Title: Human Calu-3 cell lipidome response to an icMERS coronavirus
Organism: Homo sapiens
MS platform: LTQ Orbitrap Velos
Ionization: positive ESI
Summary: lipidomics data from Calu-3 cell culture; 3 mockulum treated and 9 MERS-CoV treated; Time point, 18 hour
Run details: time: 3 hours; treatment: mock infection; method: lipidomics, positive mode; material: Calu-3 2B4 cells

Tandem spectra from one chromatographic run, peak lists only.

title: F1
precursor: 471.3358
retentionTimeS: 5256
mz: [270.1902, 271.3118, 309.2313, 330.2688, 383.2840, 385.7844, 387.2141, 397.3630, 411.2695, 412.2409, 413.1831, 435.4876, 453.4113, 454.5236]
intensity: [21, 19, 16, 29, 17, 21, 30, 33, 30, 16, 32, 16, 100, 31]

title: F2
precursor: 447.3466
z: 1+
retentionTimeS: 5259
mz: [85.0225, 99.0193, 140.9872, 148.9874, 289.0676, 307.1422, 429.3917, 431.1604]
intensity: [21, 19, 80, 6, 100, 34, 5, 3]

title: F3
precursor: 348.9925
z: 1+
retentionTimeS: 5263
mz: [123.0925, 163.0168, 179.0490, 187.1065, 195.1488, 247.2238, 261.2816, 266.8159, 289.1362, 291.1481, 305.2585, 306.2112, 307.3014, 331.3550]
intensity: [10, 9, 16, 10, 12, 14, 10, 16, 47, 19, 16, 13, 10, 100]

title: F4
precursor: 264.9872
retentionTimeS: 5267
mz: [221.9928, 222.9771, 223.9783, 224.9792, 247.2425, 264.9873]
intensity: [5, 100, 73, 23, 5, 79]

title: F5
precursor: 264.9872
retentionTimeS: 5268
mz: [111.0944, 135.1396, 137.1406, 149.1302, 151.0999, 177.1256, 181.0071, 205.2304, 207.1595, 219.1130, 223.1598, 229.2351, 247.1825, 248.1934]
intensity: [4, 4, 6, 4, 9, 6, 4, 5, 8, 11, 8, 5, 100, 8]

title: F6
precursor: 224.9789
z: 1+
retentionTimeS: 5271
mz: [123.0724, 124.0599, 151.1372, 165.0641, 168.0651, 169.1794, 179.0569, 181.1429, 182.1056, 183.0037, 184.0831, 189.0691, 207.0790, 208.0373]
intensity: [7, 13, 14, 13, 10, 6, 11, 8, 6, 18, 12, 9, 100, 13]

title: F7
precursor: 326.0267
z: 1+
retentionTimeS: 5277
mz: [151.1313, 180.0329, 265.9943, 266.9782, 268.1461, 290.2169, 298.2202, 307.3585, 308.3425, 309.1847]
intensity: [4, 4, 100, 51, 5, 3, 5, 10, 39, 20]

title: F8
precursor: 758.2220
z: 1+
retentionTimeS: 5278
mz: [147.0659, 149.0450, 184.0736, 221.0844, 225.0431, 239.0952, 281.0515, 299.0623, 326.9667, 341.0178, 355.0706, 359.0295, 415.0372, 429.0906]
intensity: [13, 45, 100, 42, 19, 12, 81, 57, 11, 53, 41, 41, 40, 15]

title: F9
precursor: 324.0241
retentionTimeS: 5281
mz: [180.0651, 225.1764, 236.2638, 250.1779, 263.1684, 263.9825, 264.9582, 266.0173, 267.1594, 268.2428, 282.2455, 305.3396, 306.2095, 307.2209]
intensity: [6, 6, 5, 7, 10, 100, 76, 31, 11, 7, 5, 30, 64, 21]

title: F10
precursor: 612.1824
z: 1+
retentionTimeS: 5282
mz: [149.0450, 221.0844, 223.0811, 266.9994, 281.0511, 283.0485, 285.0101, 287.0070, 299.0620, 355.0704, 356.0706, 357.0677, 402.9832, 417.0353]
intensity: [22, 36, 14, 10, 17, 13, 18, 16, 11, 65, 40, 100, 20, 14]

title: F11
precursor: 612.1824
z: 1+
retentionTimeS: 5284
mz: [221.0648, 223.0369, 281.0848, 283.0555, 355.0594, 356.0588, 357.0432, 371.0634, 373.1392, 579.1517, 594.6376, 595.3655]
intensity: [4, 4, 4, 4, 58, 38, 100, 3, 5, 10, 5, 9]

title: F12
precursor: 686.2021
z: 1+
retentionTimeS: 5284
mz: [149.0449, 221.0844, 225.0434, 341.0179, 342.0179, 343.0156, 355.0700, 356.0702, 357.0679, 359.0288, 360.0283, 361.0262, 429.0882, 431.0874]
intensity: [45, 62, 35, 82, 44, 100, 46, 35, 60, 70, 30, 76, 22, 44]

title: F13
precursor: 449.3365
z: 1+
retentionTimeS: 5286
mz: [85.0745, 141.0859, 290.0820, 291.1393, 308.2106, 349.3849, 361.3430, 367.2639, 389.3869, 391.1562, 413.4384, 430.8634, 431.5216, 432.4135]
intensity: [20, 34, 46, 49, 14, 13, 14, 15, 37, 42, 16, 16, 100, 30]

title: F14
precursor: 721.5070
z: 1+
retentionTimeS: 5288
mz: [184.0529, 331.2595, 533.5038, 557.9443, 597.6396, 635.9773, 636.9509, 639.9700, 648.4666, 661.6865, 678.7004, 703.6613, 704.8560, 719.9865]
intensity: [35, 13, 13, 13, 16, 14, 17, 13, 12, 49, 15, 100, 22, 19]

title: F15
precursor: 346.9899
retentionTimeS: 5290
mz: [187.0327, 209.0498, 217.1119, 259.1681, 263.0258, 264.9924, 284.1773, 287.1092, 288.7027, 290.8488, 305.0590, 317.2084, 329.2080, 330.1028]
intensity: [9, 9, 7, 9, 8, 7, 7, 19, 7, 8, 16, 8, 100, 8]

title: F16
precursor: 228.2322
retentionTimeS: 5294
mz: [113.9826, 124.1269, 128.0638, 149.0963, 168.1171, 170.1627, 175.1417, 186.1214, 187.1383, 193.1240, 195.1512, 210.1213, 211.1139, 212.0533]
intensity: [7, 9, 66, 7, 24, 19, 7, 22, 17, 11, 8, 100, 74, 12]

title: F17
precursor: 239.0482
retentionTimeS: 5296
mz: [116.9680, 117.9711, 138.0005, 138.9850, 162.0006, 179.0271, 180.0109, 180.9952, 182.1541, 195.0355, 196.0395, 196.1689, 197.0407, 221.2029]
intensity: [20, 8, 63, 5, 28, 100, 5, 40, 11, 5, 31, 5, 66, 5]

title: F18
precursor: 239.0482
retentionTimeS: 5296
mz: [133.0384, 178.9702, 180.0627, 181.0854, 182.1158, 193.1902, 195.0989, 196.0787, 197.0943, 203.2019, 221.1589, 222.1259]
intensity: [7, 100, 5, 4, 7, 4, 5, 15, 33, 3, 32, 4]

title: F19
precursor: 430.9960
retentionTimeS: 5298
mz: [98.9840, 104.9922, 142.1379, 149.0446, 207.9609, 208.9533, 210.9509, 311.2940, 312.3002, 320.9183, 343.0142, 361.0291]
intensity: [100, 25, 3, 4, 3, 40, 15, 22, 7, 7, 12, 11]

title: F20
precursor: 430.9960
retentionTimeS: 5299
mz: [104.9944, 208.7924, 311.3501, 318.3898, 318.9904, 320.8820, 341.0360, 343.0992, 349.0284, 370.2406, 371.1706, 373.1430, 413.3200, 414.2906]
intensity: [10, 14, 29, 6, 49, 100, 6, 19, 13, 5, 8, 11, 27, 6]

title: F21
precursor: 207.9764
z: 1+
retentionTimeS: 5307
mz: [125.0708, 148.1118, 166.0856, 166.1232, 190.1241, 207.9763]
intensity: [1, 2, 5, 1, 3, 100]

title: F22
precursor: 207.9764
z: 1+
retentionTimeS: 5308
mz: [110.0933, 116.0202, 128.1618, 135.0593, 148.0486, 149.1803, 162.1218, 163.1434, 166.0741, 166.9311, 181.0279, 190.2124, 191.1730, 193.1072]
intensity: [19, 22, 16, 25, 32, 21, 29, 15, 69, 68, 12, 98, 100, 42]

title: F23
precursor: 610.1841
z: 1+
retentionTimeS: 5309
mz: [147.0657, 149.0450, 221.0846, 239.0953, 266.9993, 281.0514, 285.0100, 299.0621, 344.9771, 355.0704, 400.9849, 415.0372, 418.9957]
intensity: [4, 14, 30, 9, 11, 19, 20, 13, 3, 100, 15, 11, 5]

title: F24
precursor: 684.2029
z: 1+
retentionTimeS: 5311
mz: [147.0657, 149.0450, 207.0327, 221.0845, 225.0432, 239.0952, 281.0514, 285.0098, 299.0621, 341.0179, 355.0704, 359.0288, 400.9849, 429.0886]
intensity: [9, 28, 9, 43, 26, 15, 18, 16, 12, 100, 69, 73, 15, 38]

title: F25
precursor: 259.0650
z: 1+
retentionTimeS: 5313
mz: [101.0866, 133.0106, 157.0645, 171.2082, 175.1773, 177.1204, 199.1506, 201.2494, 215.1945, 216.9361, 227.2483, 231.1777, 241.1119, 242.1539]
intensity: [10, 11, 30, 26, 12, 8, 85, 27, 22, 100, 8, 11, 65, 34]

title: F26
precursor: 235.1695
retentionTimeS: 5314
mz: [177.1678, 180.1173, 189.1992, 192.0519, 193.0197, 193.9923, 208.2136, 217.1344, 218.1906]
intensity: [8, 3, 7, 4, 100, 6, 3, 32, 9]

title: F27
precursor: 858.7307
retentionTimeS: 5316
mz: [184.0096, 184.9955, 603.0463, 717.8190, 771.6896, 774.7535, 797.6746, 798.8912, 799.7496, 823.1078, 823.8230, 840.9585, 841.9945, 855.5419]
intensity: [100, 5, 4, 4, 4, 4, 5, 8, 8, 4, 8, 17, 5, 4]

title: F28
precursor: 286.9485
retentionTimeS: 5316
mz: [104.9922, 125.0001, 177.0679, 204.9579, 224.9648]
intensity: [100, 3, 36, 4, 3]

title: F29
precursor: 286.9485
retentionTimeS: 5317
mz: [104.8870, 137.0450, 149.1278, 177.1391, 204.9776, 212.1431, 227.0923, 228.7619, 230.0597, 241.1723, 243.1128, 245.1116, 251.1162, 269.2965]
intensity: [100, 9, 10, 43, 25, 13, 17, 50, 12, 13, 8, 14, 9, 49]

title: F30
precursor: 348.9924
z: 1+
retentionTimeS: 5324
mz: [123.0298, 177.1383, 211.0505, 239.2584, 243.2329, 267.1179, 289.2724, 291.2657, 303.3433, 305.1029, 307.2442, 313.2239, 331.2761, 332.2639]
intensity: [10, 6, 9, 10, 6, 16, 20, 14, 10, 8, 9, 7, 100, 16]

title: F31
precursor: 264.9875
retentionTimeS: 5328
mz: [221.9929, 222.9770, 223.9782, 224.9790, 247.2425, 264.9873]
intensity: [5, 100, 75, 24, 5, 80]

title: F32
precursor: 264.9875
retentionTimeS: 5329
mz: [81.0312, 82.9859, 137.0938, 149.0610, 172.1131, 177.1282, 181.1156, 205.0810, 206.0946, 207.0533, 219.1235, 223.1007, 247.2363, 248.1696]
intensity: [5, 4, 7, 10, 4, 10, 7, 8, 5, 5, 7, 6, 100, 6]

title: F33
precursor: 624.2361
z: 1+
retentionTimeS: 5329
mz: [147.0656, 149.0448, 167.0546, 207.0323, 209.0119, 221.0844, 225.0431, 239.0949, 281.0514, 295.1030, 299.0617, 341.0174, 355.0679, 369.1224]
intensity: [11, 35, 3, 21, 4, 100, 57, 33, 31, 32, 22, 3, 4, 12]

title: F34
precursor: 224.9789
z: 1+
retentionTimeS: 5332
mz: [137.1313, 151.1903, 153.0515, 165.0415, 167.1066, 168.1473, 169.1228, 179.1976, 182.1923, 183.1691, 184.0853, 189.1472, 207.1423, 209.1216]
intensity: [7, 12, 8, 13, 5, 8, 6, 22, 11, 23, 9, 9, 100, 5]

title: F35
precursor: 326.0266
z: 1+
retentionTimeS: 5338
mz: [182.0639, 222.1532, 251.0253, 264.1932, 265.2899, 265.9726, 267.0075, 268.1433, 280.1440, 284.1033, 307.3032, 308.2947, 309.2837, 318.2681]
intensity: [4, 5, 5, 7, 10, 100, 47, 16, 4, 9, 11, 35, 13, 4]

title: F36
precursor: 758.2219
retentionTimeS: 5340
mz: [147.0658, 149.0449, 184.0734, 221.0845, 225.0426, 281.0513, 285.0110, 299.0617, 326.9663, 341.0180, 344.9777, 355.0706, 359.0289, 415.0366]
intensity: [15, 51, 100, 40, 24, 76, 11, 51, 12, 51, 15, 32, 38, 30]

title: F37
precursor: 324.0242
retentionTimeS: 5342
mz: [180.0390, 181.1528, 236.1243, 239.0402, 263.1541, 264.0390, 265.0668, 265.9445, 281.0639, 282.2260, 287.3140, 305.2541, 306.3040, 307.2294]
intensity: [17, 9, 11, 11, 8, 100, 87, 28, 11, 10, 12, 38, 80, 30]

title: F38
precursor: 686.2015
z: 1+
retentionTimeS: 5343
mz: [149.0448, 221.0845, 225.0434, 341.0180, 342.0181, 343.0156, 355.0700, 356.0711, 357.0678, 359.0286, 360.0287, 361.0261, 429.0888, 431.0875]
intensity: [45, 65, 38, 84, 60, 100, 64, 33, 65, 63, 40, 75, 24, 49]

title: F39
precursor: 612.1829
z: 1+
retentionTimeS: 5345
mz: [149.0450, 221.0843, 223.0809, 239.0953, 281.0513, 283.0485, 285.0097, 287.0069, 299.0617, 355.0702, 356.0708, 357.0679, 402.9830, 417.0356]
intensity: [22, 37, 13, 12, 14, 14, 19, 16, 13, 64, 41, 100, 21, 14]

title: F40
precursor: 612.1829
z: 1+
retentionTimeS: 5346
mz: [221.0406, 281.0341, 283.1694, 355.1029, 356.0895, 357.0979, 371.1098, 373.1515, 579.2375, 594.6439, 595.3900]
intensity: [6, 4, 3, 53, 36, 100, 3, 5, 7, 6, 7]

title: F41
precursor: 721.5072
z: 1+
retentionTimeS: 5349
mz: [183.9961, 533.4739, 597.5718, 632.5529, 636.4114, 639.5743, 649.3425, 660.5315, 661.5092, 663.5477, 685.7050, 703.0963, 703.8491, 704.6121]
intensity: [32, 26, 17, 22, 69, 18, 19, 20, 43, 53, 20, 53, 100, 62]

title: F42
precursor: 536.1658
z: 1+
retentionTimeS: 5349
mz: [147.0656, 149.0448, 167.0554, 221.0841, 223.0639, 225.0429, 239.0946, 281.0514, 299.0618, 326.9658, 341.0182, 344.9766, 359.0285, 415.0375]
intensity: [18, 59, 8, 13, 6, 8, 4, 100, 69, 16, 9, 25, 10, 17]

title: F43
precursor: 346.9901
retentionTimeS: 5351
mz: [187.0845, 207.1513, 214.2468, 217.1241, 231.1523, 251.2734, 271.2315, 287.1314, 289.1970, 304.9492, 307.1716, 328.3849, 329.3216, 330.2615]
intensity: [19, 17, 10, 11, 14, 12, 11, 39, 42, 41, 14, 16, 100, 40]

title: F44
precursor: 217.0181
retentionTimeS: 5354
mz: [111.0984, 115.0600, 121.0905, 128.9767, 130.0082, 131.0531, 147.1399, 155.0553, 157.0617, 157.9238, 173.1063, 175.0834, 199.1001, 199.8971]
intensity: [13, 4, 6, 8, 7, 4, 5, 100, 53, 12, 59, 9, 94, 5]

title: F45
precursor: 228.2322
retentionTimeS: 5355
mz: [108.9362, 128.1489, 154.8301, 168.0894, 170.0523, 171.1638, 175.2108, 182.0595, 186.1247, 192.2318, 193.1440, 210.1069, 211.1183, 214.2111]
intensity: [7, 40, 7, 15, 31, 14, 13, 10, 23, 28, 8, 100, 35, 7]

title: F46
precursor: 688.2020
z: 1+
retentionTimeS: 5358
mz: [147.0664, 149.0452, 221.0854, 222.0851, 223.0822, 225.0449, 281.0542, 342.0169, 343.0149, 344.0133, 353.2565, 361.0269, 362.0231, 457.2775]
intensity: [29, 73, 47, 36, 52, 49, 28, 51, 100, 37, 28, 97, 30, 28]

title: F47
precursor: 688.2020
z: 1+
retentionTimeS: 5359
mz: [343.0590, 355.0371, 357.0453, 358.0894, 359.1463, 429.1768, 430.0959, 431.1241, 432.1148, 433.1229, 627.5861, 669.8270, 670.6797, 671.4885]
intensity: [11, 12, 31, 13, 12, 22, 35, 76, 71, 100, 12, 26, 39, 17]

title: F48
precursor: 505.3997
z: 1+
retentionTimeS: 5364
mz: [295.1710, 405.4462, 406.3450, 417.3153, 420.3579, 422.9728, 429.3264, 431.3941, 445.2674, 447.2902, 487.4501, 488.3696, 489.4572, 497.4595]
intensity: [7, 7, 13, 10, 8, 13, 8, 10, 36, 19, 100, 52, 7, 21]

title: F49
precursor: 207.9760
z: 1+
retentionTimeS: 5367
mz: [98.0963, 148.1126, 151.1232, 158.8970, 166.0869, 166.1235, 188.0267, 190.1210, 207.9763]
intensity: [1, 1, 2, 1, 3, 1, 1, 2, 100]

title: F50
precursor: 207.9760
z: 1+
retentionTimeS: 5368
mz: [58.9920, 83.8821, 116.0534, 124.0882, 148.0468, 150.0898, 163.1271, 165.1991, 166.0947, 166.9240, 180.1815, 190.1785, 190.9940, 194.9338]
intensity: [12, 9, 55, 11, 14, 31, 19, 15, 100, 20, 61, 81, 21, 12]

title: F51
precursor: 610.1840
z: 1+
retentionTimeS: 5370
mz: [147.0658, 149.0450, 221.0846, 239.0954, 266.9994, 281.0515, 285.0100, 299.0620, 344.9773, 355.0704, 400.9851, 415.0373, 418.9960]
intensity: [5, 13, 31, 9, 11, 19, 20, 14, 4, 100, 15, 9, 4]

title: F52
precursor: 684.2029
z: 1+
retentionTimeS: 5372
mz: [149.0449, 207.0325, 221.0846, 225.0431, 239.0952, 266.9994, 281.0511, 285.0101, 299.0619, 341.0179, 355.0703, 359.0288, 400.9851, 429.0887]
intensity: [30, 10, 46, 27, 14, 10, 20, 17, 13, 100, 68, 72, 16, 39]

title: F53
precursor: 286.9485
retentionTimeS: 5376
mz: [104.9921, 177.0676, 205.0468]
intensity: [100, 46, 4]

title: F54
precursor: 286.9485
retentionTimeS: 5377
mz: [104.9304, 177.0850, 203.0810, 204.9558, 213.1789, 223.0355, 225.1998, 228.9392, 244.0413, 245.0791, 268.3285, 269.2312, 270.1274, 278.7989]
intensity: [100, 32, 8, 22, 11, 10, 8, 22, 9, 24, 8, 51, 8, 15]

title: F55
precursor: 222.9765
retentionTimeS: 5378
mz: [163.1644, 165.0891, 166.1886, 167.1149, 177.0225, 178.1624, 179.1771, 181.1694, 181.9687, 187.1866, 195.1405, 205.1124, 206.0858, 207.0090]
intensity: [21, 21, 12, 7, 20, 9, 9, 16, 17, 18, 18, 100, 20, 28]

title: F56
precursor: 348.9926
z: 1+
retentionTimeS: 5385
mz: [109.0667, 165.2004, 186.9977, 194.9030, 243.2072, 247.2251, 267.1162, 289.0913, 291.1053, 306.0723, 313.3157, 321.3285, 331.3221, 332.3221]
intensity: [9, 12, 19, 14, 9, 12, 25, 67, 21, 14, 19, 26, 100, 23]

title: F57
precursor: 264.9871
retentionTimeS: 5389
mz: [221.9933, 222.9771, 223.9783, 224.9790, 247.2424, 264.9872]
intensity: [6, 100, 76, 22, 5, 81]

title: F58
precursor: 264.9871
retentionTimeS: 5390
mz: [95.1123, 109.1282, 123.0872, 135.1660, 137.1395, 149.0566, 151.0972, 177.1933, 191.2119, 207.0652, 209.2095, 219.1958, 223.1435, 247.2439]
intensity: [6, 5, 6, 4, 4, 6, 5, 5, 6, 5, 6, 5, 7, 100]

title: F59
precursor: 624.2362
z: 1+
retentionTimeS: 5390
mz: [147.0658, 149.0448, 167.0553, 207.0324, 209.0110, 221.0844, 225.0430, 239.0949, 281.0511, 295.1030, 299.0615, 313.1138, 355.0685, 369.1207]
intensity: [11, 32, 4, 18, 4, 100, 60, 28, 32, 35, 22, 4, 5, 12]

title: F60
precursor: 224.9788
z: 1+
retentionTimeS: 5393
mz: [123.0545, 149.1218, 149.9268, 151.0833, 164.1938, 165.0737, 168.1187, 179.0558, 182.0127, 183.1100, 184.0620, 189.0500, 207.1170, 208.1247]
intensity: [9, 5, 6, 7, 4, 16, 8, 15, 7, 15, 11, 7, 100, 13]

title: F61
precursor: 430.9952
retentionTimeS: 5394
mz: [98.9840, 99.9951, 104.9921, 114.0743, 193.1626, 207.9657, 208.9532, 210.9504, 311.2942, 312.2997, 320.9215, 343.0174, 359.9881, 361.0265]
intensity: [100, 3, 28, 3, 3, 5, 40, 20, 26, 5, 4, 10, 3, 6]

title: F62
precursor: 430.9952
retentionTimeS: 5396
mz: [104.9862, 208.9725, 311.3569, 318.9147, 320.9305, 341.1740, 343.0387, 346.0995, 349.1085, 371.3111, 373.1916, 412.4586, 413.3191, 414.3741]
intensity: [10, 13, 39, 65, 100, 7, 34, 10, 23, 12, 12, 7, 37, 8]

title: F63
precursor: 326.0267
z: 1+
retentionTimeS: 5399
mz: [238.1191, 251.0803, 265.0379, 265.9546, 266.9400, 268.0405, 283.8592, 289.1044, 290.2806, 298.3568, 307.3719, 308.2448, 309.3047, 310.1299]
intensity: [13, 8, 5, 100, 51, 7, 6, 6, 5, 8, 12, 37, 15, 4]

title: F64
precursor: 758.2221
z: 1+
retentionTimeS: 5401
mz: [147.0659, 149.0451, 184.0737, 221.0849, 225.0429, 281.0515, 285.0091, 299.0625, 326.9672, 341.0183, 344.9756, 355.0702, 359.0291, 415.0363]
intensity: [21, 65, 100, 39, 26, 87, 13, 55, 18, 52, 20, 21, 34, 19]

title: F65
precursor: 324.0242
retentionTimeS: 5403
mz: [178.9509, 180.0015, 235.1901, 242.1699, 249.1842, 264.0634, 264.9700, 266.0560, 278.2433, 282.0781, 289.3100, 305.2977, 306.3089, 307.2379]
intensity: [6, 12, 7, 8, 12, 95, 100, 20, 14, 16, 9, 29, 75, 48]
